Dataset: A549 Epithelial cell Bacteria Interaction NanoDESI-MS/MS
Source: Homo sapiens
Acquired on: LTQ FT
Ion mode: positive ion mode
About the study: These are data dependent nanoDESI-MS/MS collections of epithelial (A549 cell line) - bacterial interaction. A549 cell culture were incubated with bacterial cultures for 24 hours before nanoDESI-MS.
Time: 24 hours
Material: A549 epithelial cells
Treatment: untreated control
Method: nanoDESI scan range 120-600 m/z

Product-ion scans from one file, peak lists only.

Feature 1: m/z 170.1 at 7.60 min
111.0  0.03; 114.0  0.05; 128.8  0.04; 134.9  0.13; 151.0  0.04; 151.9  0.13; 152.9  1.00; 153.9  0.09

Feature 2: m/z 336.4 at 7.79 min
122.9  0.03; 207.0  0.05; 221.1  0.03; 252.2  0.03; 299.3  0.08; 301.2  0.35; 317.2  0.48; 318.2  0.28; 319.2  1.00; 320.2  0.08

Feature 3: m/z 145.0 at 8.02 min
84.9  0.04; 96.9  0.03; 102.8  0.10; 103.7  1.00; 115.9  0.06; 116.9  0.08; 117.8  0.23; 121.8  0.09; 126.9  0.04; 127.9  0.03; 129.0  0.11; 132.8  0.08

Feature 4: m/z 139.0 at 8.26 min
66.9  0.04; 68.9  0.07; 73.9  0.12; 78.9  0.04; 80.7  0.73; 81.9  0.04; 82.9  0.06; 92.9  0.13; 94.9  0.19; 95.9  0.23; 96.8  0.33; 97.7  1.00; 98.8  0.19; 109.9  0.05; 110.9  0.22; 114.9  0.04; 120.9  0.95; 126.4  0.03; 126.9  0.07; 127.4  0.06

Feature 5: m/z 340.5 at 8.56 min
280.1  0.03; 281.0  0.45; 281.9  0.17; 283.0  0.09; 304.3  0.51; 322.2  1.00; 323.0  0.25; 325.0  0.13

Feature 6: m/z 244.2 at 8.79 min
104.0  0.03; 129.0  0.06; 173.0  0.05; 181.1  0.06; 184.9  0.59; 185.9  0.14; 186.9  0.08; 197.1  0.08; 198.0  0.04; 199.0  0.03; 207.9  0.14; 209.0  0.05; 216.1  0.03; 221.0  0.17; 225.0  0.12; 226.0  1.00; 227.0  0.65

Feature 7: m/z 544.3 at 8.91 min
485.2  0.61; 486.2  0.06; 499.2  0.06; 500.4  0.06; 515.1  0.06; 516.3  0.15; 525.2  1.00; 526.2  0.77; 527.2  0.49; 528.2  0.17; 534.8  0.05

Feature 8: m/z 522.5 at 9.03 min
184.0  0.17; 393.0  0.07; 462.0  0.06; 463.0  0.07; 464.0  0.07; 477.1  0.06; 479.3  0.04; 487.0  0.05; 493.3  0.07; 494.3  0.09; 503.3  0.26; 504.2  1.00; 505.3  0.40; 506.1  0.08

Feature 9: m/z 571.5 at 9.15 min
457.1  0.05; 542.2  0.21; 543.2  0.12; 552.3  0.45; 553.2  1.00; 554.2  0.64; 555.3  0.14; 561.8  0.05

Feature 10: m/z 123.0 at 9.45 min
56.9  0.07; 66.8  0.12; 80.8  0.78; 81.8  1.00; 82.8  0.04; 93.9  0.07; 94.9  0.23; 99.8  0.28

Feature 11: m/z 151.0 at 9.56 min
80.9  0.09; 82.8  0.04; 93.9  0.06; 94.8  0.20; 106.9  0.05; 107.9  0.05; 108.9  0.14; 109.8  1.00; 117.9  0.03; 119.9  0.07; 121.9  0.06; 122.9  0.05; 127.7  0.39; 132.8  0.16

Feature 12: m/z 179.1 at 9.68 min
132.8  0.13; 133.9  0.03; 135.9  0.04; 136.9  0.31; 159.9  0.05; 160.8  0.14; 161.8  1.00

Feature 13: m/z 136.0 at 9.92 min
66.9  0.03; 78.9  0.13; 80.9  0.05; 90.8  0.06; 92.8  0.41; 93.9  0.04; 94.9  0.07; 106.8  0.68; 107.9  0.07; 108.9  0.06; 117.8  0.08; 118.8  1.00; 119.9  0.07
